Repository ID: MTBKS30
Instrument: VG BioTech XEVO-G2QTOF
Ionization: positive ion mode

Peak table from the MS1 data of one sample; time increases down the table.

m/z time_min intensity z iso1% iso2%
168.090 2.27 2.8e2 - - -
103.054 2.28 5.7e2 - - -
121.066 2.28 3.3e2 - - -
158.071 2.29 4.7e2 - - -
127.074 2.30 3.0e2 - - -
149.063 2.30 3.9e2 - - -
186.957 2.30 2.8e2 - - -
141.959 2.30 3.7e2 - - -
169.978 2.33 5.3e2 - - -
127.077 2.33 3.1e2 - - -
128.950 2.33 6.5e2 - - -
128.952 2.34 4.2e2 - - -
169.976 2.34 2.9e2 - - -
186.956 2.36 3.7e2 - - -
171.992 2.36 3.5e2 - - -
110.020 2.36 5.1e2 - - -
182.984 2.39 3.4e2 - - -
169.975 2.39 4.4e2 - - -
169.049 2.40 6.3e2 - - -
202.957 2.40 3.3e2 - - -
691.197 2.40 2.9e2 - - -
198.601 2.41 3.0e2 - - -
202.953 2.42 3.2e2 - - -
110.020 2.42 4.3e2 - - -
202.950 2.42 4.6e2 - - -
198.598 2.42 3.9e2 - - -
169.046 2.42 2.9e2 - - -
111.020 2.42 4.7e2 - - -
499.118 2.42 3.8e2 - - -
692.205 2.42 3.4e2 - - -
157.134 2.42 3.4e2 - - -
169.976 2.43 4.1e2 - - -
709.217 2.43 3.0e2 - - -
515.102 2.43 2.8e2 - - -
660.187 2.44 4.3e2 - - -
273.059 2.44 6.7e2 - - -
158.081 2.44 3.5e2 - - -
660.172 2.44 4.8e2 - - -
111.020 2.45 4.0e2 - - -
327.109 2.45 4.6e2 - - -
500.130 2.45 3.4e2 - - -
705.175 2.45 4.4e2 - - -
481.202 2.45 3.5e2 - - -
747.152 2.46 5.7e2 - - -
139.039 2.46 3.1e2 - - -
193.074 2.46 2.8e2 - - -
141.958 2.46 3.6e2 - - -
356.103 2.46 6.1e2 1 19 -
181.051 2.46 4.5e2 1 18 -
762.126 2.46 3.8e2 - - -
726.220 2.46 3.7e2 - - -
519.143 2.46 3.7e2 - - -
747.138 2.46 2.9e2 - - -
706.171 2.47 3.2e2 - - -
516.228 2.47 2.9e2 1 36 -
374.077 2.47 2.9e2 2 52 -
296.147 2.47 4.2e2 - - -
382.062 2.47 2.8e2 - - -
356.107 2.47 4.3e2 - - -
499.138 2.47 5.6e2 - - -
157.050 2.48 5.0e2 - - -
158.084 2.48 3.3e2 - - -
151.040 2.48 3.1e2 - - -
181.049 2.48 4.9e2 - - -
500.128 2.48 4.1e2 - - -
692.207 2.48 3.8e2 - - -
354.091 2.48 3.5e2 - - -
693.190 2.48 3.0e2 - - -
707.181 2.48 6.6e2 1 34 -
726.239 2.48 2.8e2 - - -
353.089 2.48 4.5e2 - - -
175.060 2.48 2.9e2 - - -
129.052 2.48 2.9e2 - - -
396.129 2.48 5.5e2 - - -
689.171 2.48 4.1e2 - - -
157.047 2.49 4.2e2 - - -
762.110 2.49 3.7e2 - - -
193.070 2.49 3.6e2 - - -
281.102 2.49 3.1e2 - - -
516.129 2.49 4.4e2 - - -
707.176 2.49 5.7e2 - - -
235.145 2.49 4.9e2 - - -
660.175 2.49 4.5e2 - - -
273.057 2.49 4.3e2 - - -
706.171 2.50 3.1e2 - - -
135.044 2.50 6.3e2 - - -
182.981 2.50 3.5e2 - - -
338.095 2.50 3.4e2 - - -
710.203 2.50 5.4e2 - - -
179.034 2.50 5.4e2 - - -
141.956 2.50 3.0e2 - - -
128.949 2.50 2.9e2 - - -
129.055 2.50 3.2e2 - - -
193.071 2.50 3.8e2 - - -
393.056 2.50 3.6e2 - - -
298.165 2.50 3.5e2 - - -
707.190 2.52 4.3e2 - - -
518.147 2.52 3.4e2 - - -
355.093 2.52 4.9e2 - - -
709.182 2.53 3.6e2 - - -
111.019 2.55 3.4e2 - - -
517.120 2.55 3.8e2 - - -
186.954 2.55 3.4e2 - - -
691.185 2.56 4.3e2 - - -
355.098 2.56 2.8e2 - - -
709.200 2.56 5.5e2 - - -
141.959 2.56 2.8e2 - - -
128.951 2.56 5.3e2 - - -
186.955 2.56 3.5e2 - - -
206.041 2.57 6.3e2 - - -
122.095 2.57 3.0e2 - - -
335.111 2.57 4.5e2 - - -
105.070 2.57 3.5e2 - - -
135.101 2.57 3.1e2 - - -
342.213 2.57 3.8e2 - - -
709.207 2.58 5.4e2 - - -
707.184 2.58 2.9e2 - - -
182.985 2.59 3.6e2 - - -
113.060 2.59 3.4e2 - - -
199.987 2.59 2.8e2 - - -
171.993 2.59 3.3e2 - - -
375.110 2.59 2.8e2 - - -
709.186 2.60 4.6e2 - - -
169.973 2.60 3.1e2 - - -
169.977 2.60 4.3e2 - - -
707.185 2.60 3.0e2 - - -
691.197 2.61 5.1e2 1 42 -
517.128 2.61 6.0e2 1 35 -
691.178 2.61 4.8e2 - - -
186.952 2.63 3.2e2 - - -
353.083 2.63 5.7e2 - - -
157.048 2.63 3.6e2 - - -
691.191 2.64 5.1e2 1 23 -
354.103 2.64 3.0e2 - - -
128.951 2.64 3.1e2 - - -
394.063 2.65 5.2e2 - - -
180.036 2.65 3.4e2 - - -
229.157 2.65 3.2e2 - - -
760.086 2.65 2.9e2 - - -
193.071 2.65 5.9e2 1 23 -
551.116 2.65 2.8e2 - - -
395.059 2.65 4.1e2 - - -
377.085 2.65 3.2e2 - - -
398.139 2.66 5.7e2 - - -
139.038 2.66 3.5e2 - - -
165.046 2.66 6.9e2 1 17 -
394.059 2.66 5.5e2 - - -
408.009 2.66 4.2e2 - - -
1115.210 2.66 3.7e2 - - -
354.092 2.66 7.1e2 - - -
1471.310 2.66 3.8e2 - - -
1119.225 2.67 2.8e2 - - -
1114.197 2.67 3.0e2 - - -
551.123 2.67 6.7e2 - - -
298.096 2.67 4.3e2 - - -
1117.183 2.67 4.8e2 - - -
182.051 2.67 3.0e2 - - -
707.182 2.67 5.0e2 1 44 -
335.075 2.68 5.9e2 - - -
1115.191 2.68 5.2e2 - - -
354.084 2.68 4.3e2 - - -
762.090 2.68 3.7e2 - - -
394.070 2.68 4.7e2 - - -
1472.316 2.68 2.8e2 - - -
728.175 2.68 5.0e2 - - -
398.142 2.68 6.6e2 - - -
728.167 2.69 4.9e2 - - -
288.020 2.69 3.5e2 - - -
1063.305 2.69 3.3e2 - - -
448.194 2.69 3.1e2 - - -
1115.208 2.69 5.1e2 - - -
709.202 2.69 4.8e2 1 39 -
335.079 2.69 3.6e2 - - -
691.163 2.69 2.9e2 - - -
497.107 2.69 4.7e2 - - -
307.083 2.69 3.5e2 - - -
394.060 2.69 6.6e2 1 31 -
288.016 2.69 6.2e2 - - -
763.112 2.69 5.5e2 1 34 -
248.126 2.69 3.1e2 - - -
762.100 2.70 5.0e2 - - -
1472.316 2.70 3.3e2 - - -
110.019 2.70 3.1e2 - - -
135.043 2.70 5.8e2 - - -
1119.219 2.70 4.1e2 - - -
394.069 2.70 3.6e2 - - -
1114.175 2.70 3.3e2 1 104 -
248.129 2.70 3.1e2 - - -
728.667 2.70 3.0e2 - - -
728.680 2.70 3.7e2 - - -
710.200 2.70 3.0e2 - - -
1118.196 2.70 4.6e2 - - -
448.198 2.70 4.6e2 - - -
601.084 2.70 3.5e2 - - -
394.055 2.71 3.0e2 - - -
709.214 2.71 2.8e2 - - -
691.202 2.71 5.0e2 1 60 -
1116.175 2.71 4.2e2 - - -
747.156 2.71 3.3e2 - - -
157.049 2.71 3.2e2 - - -
326.094 2.71 2.8e2 - - -
357.099 2.72 3.9e2 - - -
709.192 2.72 3.9e2 - - -
375.103 2.72 2.9e2 - - -
551.114 2.72 3.4e2 - - -
374.076 2.72 2.9e2 - - -
707.185 2.72 2.9e2 - - -
335.071 2.72 4.3e2 - - -
551.134 2.73 3.2e2 - - -
377.087 2.73 3.1e2 - - -
375.100 2.74 3.0e2 - - -
707.197 2.74 2.8e2 - - -
110.020 2.74 3.5e2 - - -
762.098 2.74 2.8e2 - - -
408.012 2.75 5.1e2 - - -
517.136 2.75 4.5e2 - - -
498.010 2.75 3.3e2 - - -
692.193 2.75 7.0e2 - - -
447.113 2.75 5.9e2 - - -
166.084 2.75 2.8e2 - - -
709.196 2.76 5.0e2 - - -
166.088 2.76 3.0e2 - - -
237.126 2.77 3.8e2 - - -
288.014 2.77 3.3e2 - - -
517.130 2.78 3.4e2 - - -
141.959 2.78 3.4e2 - - -
169.981 2.78 3.0e2 - - -
202.955 2.79 3.4e2 - - -
182.984 2.79 3.1e2 - - -
186.956 2.79 3.8e2 - - -
209.093 2.79 2.8e2 - - -
128.948 2.81 4.6e2 - - -
162.054 2.81 5.3e2 - - -
146.060 2.81 5.7e2 - - -
171.992 2.81 3.2e2 - - -
186.952 2.81 2.9e2 - - -
181.052 2.81 2.8e2 - - -
169.976 2.82 4.4e2 - - -
205.100 2.83 6.5e2 - - -
337.081 2.83 3.6e2 - - -
182.982 2.83 2.9e2 - - -
182.988 2.84 3.7e2 - - -
691.176 2.84 3.3e2 1 42 -
341.085 2.85 5.1e2 - - -
205.093 2.85 2.8e2 - - -
344.105 2.85 3.5e2 - - -
111.020 2.86 4.2e2 - - -
319.144 2.86 6.0e2 1 27 -
202.951 2.86 3.4e2 - - -
709.202 2.86 3.1e2 - - -
110.017 2.86 3.0e2 - - -
186.956 2.87 4.0e2 - - -
465.101 2.87 4.0e2 - - -
691.195 2.88 3.0e2 - - -
169.977 2.88 4.0e2 - - -
775.228 2.89 4.0e2 - - -
130.965 2.90 6.1e2 - - -
141.959 2.90 2.9e2 - - -
355.104 2.90 4.9e2 - - -
182.985 2.90 3.6e2 - - -
465.095 2.91 3.9e2 - - -
127.075 2.91 2.8e2 - - -
146.060 2.91 3.2e2 - - -
692.204 2.91 2.8e2 - - -
128.950 2.91 5.3e2 - - -
627.149 2.91 3.2e2 - - -
202.952 2.92 3.0e2 - - -
171.991 2.92 3.0e2 - - -
186.956 2.92 4.3e2 - - -
709.196 2.92 7.1e2 - - -
627.137 2.93 4.3e2 - - -
691.170 2.93 3.9e2 - - -
691.188 2.94 6.9e2 - - -
128.952 2.94 3.7e2 - - -
515.116 2.94 3.1e2 1 46 51
517.141 2.94 4.4e2 - - -
169.083 2.95 2.8e2 - - -
158.000 2.95 3.0e2 - - -
110.021 2.97 4.3e2 - - -
169.976 2.98 4.9e2 - - -
165.091 2.98 4.5e2 - - -
186.955 2.98 3.6e2 - - -
111.020 2.98 4.1e2 - - -
202.951 2.99 3.9e2 - - -
112.017 3.00 3.1e2 - - -
182.983 3.00 3.1e2 - - -
325.069 3.01 5.4e2 - - -
377.062 3.01 2.9e2 - - -
202.951 3.02 3.1e2 - - -
130.158 3.02 4.3e2 - - -
325.051 3.03 4.3e2 - - -
760.234 3.03 6.3e2 - - -
596.166 3.03 3.7e2 - - -
795.171 3.04 4.3e2 - - -
384.167 3.05 2.9e2 - - -
377.059 3.05 5.1e2 - - -
795.162 3.05 3.8e2 - - -
325.049 3.05 2.9e2 - - -
287.058 3.05 3.2e2 - - -
450.107 3.06 6.8e2 - - -
356.107 3.06 3.1e2 - - -
482.016 3.06 3.0e2 - - -
795.174 3.06 3.8e2 - - -
919.268 3.07 6.4e2 1 51 -
175.148 3.07 5.4e2 - - -
596.173 3.07 3.6e2 - - -
191.142 3.07 3.3e2 - - -
181.048 3.07 2.8e2 - - -
186.954 3.08 2.9e2 - - -
181.086 3.08 4.6e2 - - -
128.954 3.08 3.1e2 - - -
393.068 3.09 3.9e2 - - -
356.104 3.09 4.4e2 - - -
611.153 3.09 6.3e2 - - -
128.950 3.09 4.0e2 - - -
202.950 3.09 3.1e2 - - -
169.973 3.10 3.1e2 - - -
181.088 3.10 3.2e2 - - -
169.977 3.11 3.4e2 - - -
127.075 3.11 3.6e2 - - -
186.957 3.11 3.5e2 - - -
128.951 3.12 3.9e2 - - -
365.061 3.12 7.0e2 - - -
344.134 3.13 6.4e2 1 35 -
919.286 3.15 5.8e2 - - -
595.177 3.15 7.2e2 - - -
595.167 3.16 6.4e2 - - -
344.138 3.16 3.4e2 - - -
450.110 3.16 4.0e2 - - -
795.184 3.16 4.3e2 - - -
319.118 3.16 3.4e2 - - -
919.253 3.16 3.2e2 - - -
365.055 3.16 2.9e2 - - -
355.102 3.17 4.2e2 - - -
169.977 3.17 5.0e2 - - -
369.111 3.19 4.6e2 - - -
368.113 3.20 3.7e2 - - -
145.027 3.20 3.4e2 - - -
128.950 3.21 4.2e2 - - -
145.028 3.21 4.2e2 - - -
369.125 3.22 7.2e2 - - -
368.107 3.22 4.6e2 - - -
186.955 3.22 3.9e2 - - -
758.215 3.22 5.3e2 - - -
709.206 3.22 3.2e2 - - -
757.206 3.23 4.7e2 - - -
757.234 3.24 5.0e2 - - -
171.994 3.24 3.4e2 - - -
409.182 3.25 5.4e2 - - -
448.220 3.25 2.9e2 1 35 -
171.991 3.26 2.8e2 - - -
154.988 3.26 3.2e2 - - -
202.950 3.27 2.9e2 - - -
128.950 3.27 4.5e2 - - -
127.075 3.28 3.4e2 - - -
158.002 3.28 2.9e2 - - -
441.113 3.28 5.8e2 1 29 -
949.265 3.28 3.3e2 - - -
169.977 3.29 4.6e2 - - -
182.080 3.29 4.2e2 - - -
293.114 3.29 3.9e2 - - -
130.970 3.30 2.8e2 - - -
169.974 3.30 4.2e2 - - -
182.081 3.30 3.4e2 - - -
373.062 3.31 4.9e2 - - -
163.038 3.31 4.5e2 - - -
169.978 3.31 3.6e2 - - -
147.045 3.31 3.3e2 - - -
391.083 3.32 3.7e2 - - -
375.067 3.32 4.7e2 - - -
186.955 3.32 4.4e2 - - -
182.986 3.32 3.2e2 - - -
395.076 3.32 3.7e2 - - -
171.020 3.33 6.6e2 - - -
202.953 3.33 4.2e2 - - -
374.065 3.33 2.9e2 - - -
391.077 3.34 6.2e2 - - -
225.077 3.34 3.9e2 - - -
139.039 3.34 3.3e2 - - -
393.078 3.34 2.8e2 - - -
225.073 3.35 3.0e2 - - -
171.135 3.35 3.0e2 - - -
197.115 3.35 3.0e2 - - -
171.139 3.35 4.9e2 - - -
395.069 3.35 2.9e2 - - -
197.117 3.36 3.4e2 - - -
171.993 3.36 2.8e2 - - -
112.018 3.36 3.4e2 - - -
395.076 3.36 3.3e2 - - -
169.975 3.36 3.5e2 - - -
175.148 3.37 4.3e2 - - -
173.130 3.37 3.2e2 - - -
169.979 3.37 4.2e2 - - -
173.134 3.37 3.9e2 - - -
191.143 3.38 4.4e2 - - -
427.170 3.38 4.5e2 - - -
167.142 3.39 3.6e2 - - -
373.064 3.39 2.8e2 - - -
151.112 3.39 3.7e2 - - -
191.146 3.40 5.0e2 1 20 -
